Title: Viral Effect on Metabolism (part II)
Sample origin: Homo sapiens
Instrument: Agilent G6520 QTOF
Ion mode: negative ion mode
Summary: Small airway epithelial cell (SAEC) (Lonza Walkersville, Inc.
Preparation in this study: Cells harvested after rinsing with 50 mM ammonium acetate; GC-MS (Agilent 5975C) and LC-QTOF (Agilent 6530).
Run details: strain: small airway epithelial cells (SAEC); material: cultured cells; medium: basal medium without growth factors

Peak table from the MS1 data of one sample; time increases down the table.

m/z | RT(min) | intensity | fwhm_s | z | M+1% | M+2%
205.054 | 16.94 | 1.3e3 | 41 | - | - | -
337.234 | 16.94 | 1.2e3 | 63 | - | - | -
474.277 | 16.96 | 1.3e3 | 11 | - | - | -
291.032 | 16.96 | 1.2e3 | 15 | - | - | -
477.322 | 17.01 | 1.3e3 | 29 | - | - | -
192.070 | 17.04 | 1.6e3 | 66 | - | - | -
384.031 | 17.06 | 2.3e3 | 12 | - | - | -
205.052 | 17.08 | 1.2e3 | 8 | - | - | -
176.934 | 17.09 | 1.3e3 | 9 | - | - | -
116.928 | 17.13 | 1.4e3 | 15 | - | - | -
271.022 | 17.16 | 1.7e3 | 13 | - | - | -
423.275 | 17.16 | 1.7e3 | 53 | - | - | -
325.020 | 17.16 | 1.2e3 | 19 | - | - | -
253.071 | 17.19 | 2.2e3 | 54 | - | - | -
432.265 | 17.21 | 2.4e3 | 267 | - | - | -
205.053 | 17.21 | 1.6e3 | 62 | - | - | -
381.183 | 17.21 | 1.3e3 | 39 | - | - | -
490.300 | 17.23 | 1.3e3 | 45 | - | - | -
285.045 | 17.24 | 4.0e3 | 58 | - | - | -
261.072 | 17.24 | 1.8e3 | 11 | - | - | -
186.995 | 17.26 | 2.0e3 | 22 | - | - | -
261.069 | 17.26 | 1.6e3 | 16 | - | - | -
460.303 | 17.26 | 1.2e3 | 8 | - | - | -
365.233 | 17.28 | 1.9e3 | 24 | - | - | -
269.040 | 17.28 | 1.4e3 | 8 | - | - | -
229.046 | 17.29 | 1.4e3 | 13 | - | - | -
275.105 | 17.31 | 1.8e3 | 118 | - | - | -
269.044 | 17.31 | 1.4e3 | 10 | - | - | -
591.335 | 17.34 | 1.7e3 | 244 | - | - | -
303.085 | 17.36 | 1.6e3 | 12 | - | - | -
225.078 | 17.36 | 1.2e3 | 11 | - | - | -
450.312 | 17.38 | 2.4e3 | 162 | - | - | -
271.080 | 17.38 | 1.5e3 | 72 | - | - | -
249.021 | 17.39 | 3.5e3 | 122 | - | - | -
303.082 | 17.39 | 1.9e3 | 9 | - | - | -
460.306 | 17.39 | 1.3e3 | 17 | - | - | -
347.039 | 17.41 | 1.5e3 | 12 | - | - | -
289.073 | 17.41 | 1.2e3 | 13 | - | - | -
755.456 | 17.43 | 1.4e3 | 327 | - | - | -
436.282 | 17.43 | 1.2e3 | 31 | - | - | -
404.232 | 17.44 | 1.2e3 | 103 | - | - | -
156.955 | 17.46 | 2.0e3 | 10 | - | - | -
304.170 | 17.48 | 1.8e3 | 177 | - | - | -
326.060 | 17.48 | 1.6e3 | 10 | - | - | -
430.247 | 17.48 | 1.4e3 | 120 | - | - | -
291.103 | 17.48 | 1.3e3 | 6 | - | - | -
286.070 | 17.49 | 1.8e3 | 6 | - | - | -
303.216 | 17.49 | 1.2e3 | 22 | - | - | -
375.179 | 17.51 | 1.7e3 | 100 | - | - | -
262.072 | 17.51 | 1.3e3 | 13 | - | - | -
391.250 | 17.53 | 1.9e3 | 163 | - | - | -
608.383 | 17.53 | 1.6e3 | 291 | - | - | -
409.276 | 17.53 | 1.2e3 | 17 | - | - | -
450.316 | 17.54 | 2.2e3 | 11 | - | - | -
477.328 | 17.54 | 1.5e3 | 91 | - | - | -
253.070 | 17.56 | 2.3e3 | 49 | - | - | -
417.269 | 17.56 | 1.5e3 | 71 | - | - | -
271.081 | 17.58 | 1.5e3 | 18 | - | - | -
325.020 | 17.59 | 1.8e3 | 22 | - | - | -
237.090 | 17.59 | 1.3e3 | 6 | - | - | -
235.181 | 17.61 | 1.4e3 | 102 | - | - | -
253.216 | 17.63 | 3.6e3 | 5 | - | - | -
120.038 | 17.63 | 2.9e3 | 123 | - | - | -
281.248 | 17.63 | 2.7e3 | 8 | - | - | -
241.217 | 17.63 | 2.5e3 | 48 | - | - | -
365.233 | 17.63 | 2.3e3 | 10 | - | - | -
1034.992 | 17.63 | 1.9e3 | 7 | - | - | -
1041.040 | 17.63 | 1.9e3 | 5 | - | - | -
255.026 | 17.63 | 1.9e3 | 74 | - | - | -
337.233 | 17.63 | 1.6e3 | 11 | - | - | -
119.137 | 17.63 | 1.5e3 | 23 | - | - | -
940.007 | 17.63 | 1.4e3 | 8 | - | - | -
269.249 | 17.63 | 1.4e3 | 30 | - | - | -
621.356 | 17.63 | 1.3e3 | 105 | - | - | -
186.990 | 17.63 | 1.3e3 | 20 | - | - | -
475.298 | 17.64 | 1.7e3 | 17 | - | - | -
419.264 | 17.64 | 1.3e3 | 15 | - | - | -
499.277 | 17.64 | 1.3e3 | 21 | - | - | -
583.353 | 17.66 | 1.6e3 | 11 | - | - | -
381.184 | 17.66 | 1.3e3 | 66 | - | - | -
435.285 | 17.68 | 3.8e3 | 490 | - | - | -
418.251 | 17.68 | 1.4e3 | 100 | - | - | -
533.259 | 17.68 | 1.4e3 | 29 | - | - | -
261.126 | 17.68 | 1.3e3 | 31 | - | - | -
565.321 | 17.68 | 1.3e3 | 55 | - | - | -
459.310 | 17.69 | 3.2e3 | 126 | - | - | -
490.299 | 17.71 | 1.4e3 | 22 | - | - | -
196.995 | 17.73 | 2.2e3 | 52 | - | - | -
391.253 | 17.73 | 1.7e3 | 11 | - | - | -
297.202 | 17.74 | 2.0e3 | 154 | - | - | -
202.054 | 17.74 | 2.0e3 | 214 | - | - | -
291.098 | 17.74 | 1.4e3 | 30 | - | - | -
271.026 | 17.76 | 2.2e3 | 17 | - | - | -
487.280 | 17.76 | 2.0e3 | 181 | - | - | -
514.299 | 17.76 | 1.7e3 | 62 | - | - | -
255.023 | 17.76 | 1.5e3 | 11 | - | - | -
336.898 | 17.76 | 1.3e3 | 74 | - | - | -
365.228 | 17.78 | 2.4e3 | 14 | - | - | -
423.276 | 17.78 | 2.0e3 | 30 | - | - | -
477.331 | 17.78 | 1.3e3 | 6 | - | - | -
263.037 | 17.79 | 2.0e3 | 8 | - | - | -
517.286 | 17.79 | 1.4e3 | 17 | - | - | -
463.284 | 17.81 | 1.9e3 | 13 | - | - | -
328.057 | 17.81 | 1.2e3 | 56 | - | - | -
444.070 | 17.81 | 1.2e3 | 11 | - | - | -
291.215 | 17.83 | 1.6e3 | 96 | - | - | -
419.272 | 17.83 | 1.4e3 | 14 | - | - | -
204.034 | 17.84 | 1.8e3 | 11 | - | - | -
583.346 | 17.84 | 1.8e3 | 91 | - | - | -
248.030 | 17.84 | 1.7e3 | 8 | - | - | -
742.067 | 17.89 | 3.0e3 | 11 | 1 | 37 | -
294.993 | 17.91 | 1.8e3 | 13 | - | - | -
624.406 | 17.91 | 1.6e3 | 227 | - | - | -
111.009 | 17.93 | 3.8e3 | 9 | - | - | -
219.021 | 17.93 | 3.2e3 | 8 | - | - | -
196.037 | 17.93 | 2.6e3 | 11 | - | - | -
301.014 | 17.93 | 2.4e3 | 12 | - | - | -
272.002 | 17.93 | 1.9e3 | 12 | - | - | -
417.094 | 17.93 | 1.7e3 | 10 | - | - | -
192.066 | 17.93 | 1.7e3 | 20 | - | - | -
199.044 | 17.93 | 1.6e3 | 10 | - | - | -
213.000 | 17.93 | 1.4e3 | 12 | - | - | -
196.035 | 17.94 | 2.6e3 | 9 | - | - | -
134.036 | 17.94 | 2.0e3 | 10 | - | - | -
179.029 | 17.94 | 1.8e3 | 12 | - | - | -
622.989 | 17.94 | 1.5e3 | 12 | - | - | -
431.110 | 17.94 | 1.4e3 | 9 | - | - | -
638.961 | 17.96 | 1.8e3 | 10 | - | - | -
616.981 | 17.98 | 3.2e3 | 11 | 1 | 26 | -
402.993 | 17.99 | 3.6e3 | 12 | 1 | 19 | -
499.276 | 18.04 | 1.3e3 | 9 | - | - | -
188.939 | 18.08 | 2.2e3 | 17 | - | - | -
445.285 | 18.08 | 1.5e3 | 30 | - | - | -
397.158 | 18.08 | 1.3e3 | 6 | - | - | -
417.269 | 18.08 | 1.3e3 | 11 | - | - | -
448.270 | 18.13 | 2.3e3 | 96 | - | - | -
365.230 | 18.13 | 2.1e3 | 23 | - | - | -
255.023 | 18.13 | 1.5e3 | 9 | - | - | -
514.296 | 18.13 | 1.3e3 | 44 | - | - | -
206.968 | 18.14 | 1.9e3 | 10 | - | - | -
583.344 | 18.14 | 1.7e3 | 43 | - | - | -
129.020 | 18.16 | 2.9e3 | 10 | - | - | -
431.270 | 18.16 | 1.2e3 | 19 | - | - | -
134.973 | 18.18 | 1.6e3 | 164 | - | - | -
186.989 | 18.18 | 1.5e3 | 26 | - | - | -
271.080 | 18.19 | 1.5e3 | 29 | - | - | -
220.066 | 18.21 | 1.7e3 | 142 | - | - | -
291.216 | 18.21 | 1.6e3 | 17 | - | - | -
375.182 | 18.23 | 1.4e3 | 12 | - | - | -
215.036 | 18.28 | 1.2e3 | 31 | - | - | -
473.282 | 18.29 | 4.0e3 | 341 | 1 | 41 | -
188.942 | 18.31 | 2.2e3 | 12 | - | - | -
263.038 | 18.31 | 1.7e3 | 40 | - | - | -
291.101 | 18.31 | 1.4e3 | 125 | - | - | -
249.024 | 18.33 | 3.6e3 | 136 | - | - | -
365.235 | 18.33 | 2.0e3 | 9 | - | - | -
599.378 | 18.34 | 2.6e3 | 434 | - | - | -
448.273 | 18.34 | 1.8e3 | 10 | - | - | -
192.071 | 18.34 | 1.3e3 | 21 | - | - | -
235.180 | 18.34 | 1.2e3 | 24 | - | - | -
301.235 | 18.36 | 1.3e3 | 42 | - | - | -
210.915 | 18.38 | 2.4e3 | 112 | - | - | -
325.022 | 18.38 | 1.8e3 | 9 | - | - | -
291.214 | 18.39 | 1.8e3 | 147 | - | - | -
255.025 | 18.39 | 1.8e3 | 142 | - | - | -
419.266 | 18.41 | 1.3e3 | 10 | - | - | -
477.328 | 18.43 | 1.6e3 | 28 | - | - | -
325.020 | 18.43 | 1.5e3 | 16 | - | - | -
271.081 | 18.44 | 1.5e3 | 34 | - | - | -
192.069 | 18.44 | 1.3e3 | 30 | - | - | -
156.950 | 18.48 | 2.4e3 | 67 | - | - | -
461.287 | 18.48 | 2.2e3 | 37 | - | - | -
253.217 | 18.49 | 1.6e3 | 80 | - | - | -
232.180 | 18.51 | 1.3e3 | 10 | - | - | -
517.276 | 18.51 | 1.2e3 | 14 | - | - | -
291.097 | 18.51 | 1.2e3 | 6 | - | - | -
419.272 | 18.53 | 1.7e3 | 51 | - | - | -
198.958 | 18.53 | 1.4e3 | 21 | - | - | -
517.284 | 18.53 | 1.3e3 | 39 | - | - | -
375.179 | 18.54 | 1.7e3 | 26 | - | - | -
499.276 | 18.54 | 1.4e3 | 22 | - | - | -
417.271 | 18.56 | 1.5e3 | 73 | - | - | -
448.270 | 18.58 | 1.9e3 | 25 | - | - | -
609.354 | 18.63 | 2.0e3 | 143 | - | - | -
287.223 | 18.63 | 1.2e3 | 22 | - | - | -
424.976 | 18.64 | 2.2e3 | 12 | - | - | -
474.281 | 18.66 | 1.5e3 | 14 | - | - | -
463.021 | 18.73 | 2.2e3 | 11 | - | - | -
469.984 | 18.74 | 3.0e3 | 11 | - | - | -
485.960 | 18.74 | 2.4e3 | 12 | - | - | -
478.994 | 18.74 | 1.3e3 | 12 | - | - | -
503.998 | 18.76 | 2.7e3 | 11 | 1 | 23 | -
525.976 | 18.76 | 1.3e3 | 10 | - | - | -
853.048 | 18.76 | 1.2e3 | 8 | - | - | -
346.056 | 18.78 | 2.9e3 | 11 | - | - | -
440.040 | 18.78 | 2.7e3 | 11 | - | - | -
408.009 | 18.78 | 1.5e3 | 12 | - | - | -
158.925 | 18.78 | 1.4e3 | 14 | - | - | -
436.053 | 18.78 | 1.3e3 | 9 | - | - | -
440.038 | 18.79 | 2.6e3 | 13 | - | - | -
475.298 | 18.79 | 1.7e3 | 80 | - | - | -
198.956 | 18.79 | 1.3e3 | 15 | - | - | -
325.019 | 18.83 | 1.3e3 | 19 | - | - | -
499.279 | 18.83 | 1.2e3 | 20 | - | - | -
495.278 | 18.84 | 1.3e3 | 19 | - | - | -
297.202 | 18.86 | 2.2e3 | 176 | - | - | -
365.231 | 18.86 | 2.1e3 | 38 | - | - | -
123.034 | 18.86 | 1.3e3 | 93 | - | - | -
490.303 | 18.89 | 1.4e3 | 4 | - | - | -
418.251 | 18.89 | 1.3e3 | 25 | - | - | -
489.281 | 18.91 | 2.2e3 | 50 | - | - | -
515.285 | 18.93 | 1.2e3 | 33 | - | - | -
445.285 | 18.94 | 1.2e3 | 14 | - | - | -
460.304 | 18.96 | 1.2e3 | 32 | - | - | -
477.328 | 18.98 | 1.3e3 | 8 | - | - | -
565.321 | 18.99 | 1.3e3 | 88 | - | - | -
450.314 | 19.01 | 2.9e3 | 197 | - | - | -
459.310 | 19.01 | 2.7e3 | 163 | - | - | -
196.994 | 19.01 | 2.5e3 | 150 | - | - | -
265.148 | 19.01 | 1.7e3 | 89 | - | - | -
485.260 | 19.01 | 1.4e3 | 14 | 1 | 35 | -
409.279 | 19.03 | 1.7e3 | 112 | - | - | -
186.984 | 19.04 | 1.6e3 | 13 | - | - | -
301.235 | 19.06 | 1.4e3 | 57 | - | - | -
780.028 | 19.06 | 1.3e3 | 81 | - | - | -
460.307 | 19.06 | 1.2e3 | 59 | - | - | -
263.037 | 19.08 | 1.7e3 | 53 | - | - | -
275.105 | 19.08 | 1.6e3 | 101 | - | - | -
287.221 | 19.08 | 1.4e3 | 38 | - | - | -
347.211 | 19.09 | 1.6e3 | 216 | - | - | -
271.084 | 19.09 | 1.5e3 | 15 | - | - | -
499.279 | 19.09 | 1.2e3 | 18 | - | - | -
476.335 | 19.11 | 3.8e3 | 401 | - | - | -
132.998 | 19.11 | 2.0e3 | 206 | - | - | -
490.295 | 19.11 | 1.5e3 | 42 | - | - | -
517.282 | 19.11 | 1.3e3 | 54 | - | - | -
423.278 | 19.14 | 2.1e3 | 72 | - | - | -
292.891 | 19.14 | 1.9e3 | 76 | - | - | -
167.025 | 19.21 | 1.9e3 | 29 | - | - | -
364.025 | 19.24 | 2.6e3 | 9 | - | - | -
463.291 | 19.24 | 1.9e3 | 15 | - | - | -
191.020 | 19.24 | 1.3e3 | 18 | - | - | -
216.051 | 19.26 | 3.1e3 | 9 | - | - | -
172.062 | 19.26 | 2.2e3 | 8 | - | - | -
380.001 | 19.28 | 2.7e3 | 10 | - | - | -
368.999 | 19.28 | 2.5e3 | 12 | - | - | -
475.300 | 19.28 | 1.5e3 | 86 | - | - | -
196.061 | 19.28 | 1.3e3 | 10 | - | - | -
376.945 | 19.33 | 2.6e3 | 10 | - | - | -
365.229 | 19.33 | 2.0e3 | 31 | - | - | -
241.013 | 19.34 | 1.6e3 | 11 | - | - | -
419.274 | 19.34 | 1.4e3 | 20 | - | - | -
197.036 | 19.36 | 1.3e3 | 8 | - | - | -
477.333 | 19.38 | 1.6e3 | 21 | - | - | -
583.343 | 19.41 | 1.9e3 | 78 | - | - | -
418.248 | 19.41 | 1.4e3 | 32 | - | - | -
205.053 | 19.43 | 1.5e3 | 98 | - | - | -
143.108 | 19.44 | 1.4e3 | 15 | - | - | -
514.300 | 19.44 | 1.3e3 | 20 | - | - | -
487.284 | 19.46 | 1.5e3 | 11 | - | - | -
418.252 | 19.46 | 1.5e3 | 8 | - | - | -
417.265 | 19.46 | 1.2e3 | 12 | - | - | -
495.281 | 19.46 | 1.2e3 | 32 | - | - | -
271.081 | 19.49 | 1.6e3 | 37 | - | - | -
419.269 | 19.49 | 1.2e3 | 11 | - | - | -
463.997 | 19.56 | 3.4e3 | 12 | 1 | 16 | -
263.040 | 19.58 | 1.6e3 | 5 | - | - | -
404.231 | 19.58 | 1.4e3 | 77 | - | - | -
479.972 | 19.58 | 1.3e3 | 12 | - | - | -
178.986 | 19.58 | 1.3e3 | 13 | - | - | -
808.116 | 19.59 | 3.2e3 | 11 | 1 | 34 | -
325.021 | 19.59 | 1.4e3 | 44 | - | - | -
403.554 | 19.61 | 2.4e3 | 11 | - | - | -
134.973 | 19.61 | 1.8e3 | 162 | - | - | -
391.250 | 19.63 | 1.9e3 | 145 | - | - | -
301.234 | 19.63 | 1.3e3 | 7 | - | - | -
271.028 | 19.66 | 2.4e3 | 151 | - | - | -
409.276 | 19.66 | 1.4e3 | 17 | - | - | -
983.997 | 19.66 | 1.3e3 | 77 | - | - | -
375.179 | 19.68 | 1.7e3 | 91 | - | - | -
419.272 | 19.68 | 1.4e3 | 16 | - | - | -
347.211 | 19.73 | 1.8e3 | 74 | - | - | -
98.952 | 19.76 | 1.6e3 | 193 | - | - | -
474.282 | 19.76 | 1.5e3 | 58 | - | - | -
253.217 | 19.78 | 1.4e3 | 34 | - | - | -
253.070 | 19.79 | 2.7e3 | 102 | - | - | -
359.201 | 19.81 | 1.9e3 | 279 | - | - | -
409.279 | 19.81 | 1.8e3 | 99 | - | - | -
281.248 | 19.81 | 1.2e3 | 107 | - | - | -
287.223 | 19.83 | 1.2e3 | 41 | - | - | -
463.290 | 19.84 | 2.1e3 | 28 | - | - | -
263.038 | 19.86 | 1.4e3 | 15 | - | - | -
417.270 | 19.86 | 1.3e3 | 32 | - | - | -
463.283 | 19.89 | 2.0e3 | 7 | - | - | -
499.274 | 19.89 | 1.5e3 | 86 | - | - | -
474.279 | 19.91 | 1.7e3 | 9 | - | - | -
744.082 | 19.93 | 2.7e3 | 11 | 1 | 28 | -
371.538 | 19.93 | 2.2e3 | 10 | - | - | -
477.329 | 19.94 | 1.7e3 | 58 | - | - | -
173.078 | 19.94 | 1.4e3 | 12 | - | - | -
583.346 | 19.96 | 1.7e3 | 55 | - | - | -
174.059 | 19.98 | 2.5e3 | 284 | - | - | -
188.939 | 20.01 | 1.7e3 | 74 | - | - | -
271.083 | 20.01 | 1.5e3 | 7 | - | - | -
310.900 | 20.01 | 1.3e3 | 69 | - | - | -
318.261 | 20.03 | 3.2e3 | 285 | - | - | -
435.288 | 20.04 | 3.4e3 | 8 | - | - | -
474.284 | 20.04 | 1.3e3 | 11 | - | - | -
132.998 | 20.06 | 1.9e3 | 92 | - | - | -
232.179 | 20.08 | 1.6e3 | 26 | - | - | -
364.238 | 20.09 | 2.3e3 | 331 | - | - | -
192.070 | 20.11 | 1.3e3 | 118 | - | - | -
338.990 | 20.13 | 4.0e3 | 9 | - | - | -
402.010 | 20.13 | 2.7e3 | 8 | - | - | -
463.294 | 20.13 | 2.1e3 | 16 | - | - | -
519.931 | 20.13 | 1.9e3 | 9 | - | - | -
417.264 | 20.13 | 1.3e3 | 7 | - | - | -
423.277 | 20.14 | 2.2e3 | 120 | - | - | -
167.025 | 20.14 | 1.8e3 | 113 | - | - | -
253.072 | 20.18 | 2.7e3 | 47 | - | - | -
461.288 | 20.18 | 2.0e3 | 31 | - | - | -
234.925 | 20.18 | 1.4e3 | 39 | - | - | -
351.096 | 20.18 | 1.3e3 | 8 | - | - | -
186.980 | 20.19 | 1.8e3 | 8 | - | - | -
271.079 | 20.19 | 1.5e3 | 38 | - | - | -
312.986 | 20.21 | 1.4e3 | 121 | - | - | -
133.000 | 20.21 | 1.3e3 | 7 | - | - | -
365.233 | 20.23 | 1.9e3 | 39 | - | - | -
263.037 | 20.23 | 1.6e3 | 30 | - | - | -
419.272 | 20.24 | 1.4e3 | 24 | - | - | -
195.033 | 20.24 | 1.3e3 | 21 | - | - | -
301.235 | 20.28 | 1.4e3 | 89 | - | - | -
542.898 | 20.29 | 1.9e3 | 10 | - | - | -
325.022 | 20.29 | 1.5e3 | 62 | - | - | -
205.053 | 20.29 | 1.4e3 | 102 | - | - | -
424.975 | 20.29 | 1.2e3 | 9 | - | - | -
520.916 | 20.31 | 3.5e3 | 9 | - | - | -
249.022 | 20.31 | 2.5e3 | 8 | - | - | -
526.922 | 20.33 | 1.9e3 | 8 | - | - | -
263.041 | 20.36 | 1.5e3 | 7 | - | - | -
605.996 | 20.36 | 1.3e3 | 126 | - | - | -
271.083 | 20.39 | 1.3e3 | 5 | - | - | -
346.055 | 20.46 | 2.8e3 | 24 | - | - | -
253.217 | 20.46 | 1.6e3 | 73 | - | - | -
392.903 | 20.46 | 1.4e3 | 22 | - | - | -
427.024 | 20.49 | 2.9e3 | 26 | 1 | 23 | -
134.047 | 20.49 | 2.4e3 | 22 | - | - | -
623.943 | 20.49 | 1.4e3 | 21 | - | - | -
587.960 | 20.51 | 2.8e3 | 25 | - | - | -
516.021 | 20.51 | 2.0e3 | 21 | - | - | -
463.286 | 20.51 | 1.6e3 | 19 | - | - | -
263.475 | 20.53 | 2.4e3 | 23 | - | - | -
516.974 | 20.53 | 2.3e3 | 19 | - | - | -
547.943 | 20.53 | 2.1e3 | 23 | - | - | -
932.286 | 20.53 | 1.9e3 | 24 | - | - | -
760.194 | 20.53 | 1.3e3 | 19 | - | - | -
448.001 | 20.54 | 3.0e3 | 28 | - | - | -
180.996 | 20.56 | 1.3e3 | 48 | - | - | -
158.926 | 20.58 | 3.2e3 | 27 | - | - | -
408.011 | 20.58 | 2.5e3 | 23 | - | - | -
419.275 | 20.58 | 1.3e3 | 5 | - | - | -
645.922 | 20.58 | 1.2e3 | 24 | - | - | -
521.003 | 20.59 | 1.3e3 | 28 | - | - | -
304.170 | 20.64 | 1.2e3 | 35 | - | - | -
365.238 | 20.66 | 1.4e3 | 11 | - | - | -
286.912 | 20.66 | 1.3e3 | 58 | - | - | -
583.339 | 20.66 | 1.3e3 | 10 | - | - | -
330.995 | 20.71 | 1.5e3 | 48 | - | - | -
375.177 | 20.71 | 1.3e3 | 12 | - | - | -
461.289 | 20.79 | 1.8e3 | 26 | - | - | -
583.343 | 20.79 | 1.3e3 | 36 | - | - | -
112.986 | 20.81 | 1.2e3 | 17 | - | - | -
609.352 | 20.86 | 1.8e3 | 54 | - | - | -
591.340 | 20.86 | 1.3e3 | 6 | - | - | -
330.999 | 20.88 | 1.3e3 | 11 | - | - | -
271.080 | 20.89 | 1.8e3 | 38 | - | - | -
489.279 | 20.89 | 1.6e3 | 50 | - | - | -
247.055 | 20.91 | 4.3e3 | 71 | - | - | -
396.862 | 20.91 | 1.4e3 | 35 | - | - | -
291.214 | 20.91 | 1.2e3 | 25 | - | - | -
473.279 | 20.94 | 2.8e3 | 60 | 1 | 47 | -
463.293 | 20.94 | 1.7e3 | 10 | - | - | -
337.234 | 20.94 | 1.4e3 | 62 | - | - | -
301.235 | 20.94 | 1.3e3 | 33 | - | - | -
271.029 | 20.96 | 2.7e3 | 47 | - | - | -
192.070 | 20.96 | 1.4e3 | 55 | - | - | -
477.332 | 20.96 | 1.3e3 | 37 | - | - | -
232.178 | 20.96 | 1.3e3 | 34 | - | - | -
249.025 | 20.98 | 3.2e3 | 32 | - | - | -
248.972 | 20.98 | 1.9e3 | 31 | - | - | -
423.272 | 20.98 | 1.8e3 | 18 | - | - | -
241.217 | 20.98 | 1.5e3 | 136 | - | - | -
263.038 | 21.04 | 1.7e3 | 52 | - | - | -
132.936 | 21.06 | 2.8e3 | 398 | - | - | -
271.083 | 21.06 | 1.8e3 | 8 | - | - | -
257.926 | 21.09 | 1.6e3 | 46 | - | - | -
234.923 | 21.13 | 2.2e3 | 84 | - | - | -
365.238 | 21.13 | 1.5e3 | 14 | - | - | -
396.864 | 21.13 | 1.4e3 | 8 | - | - | -
881.024 | 21.13 | 1.4e3 | 69 | - | - | -
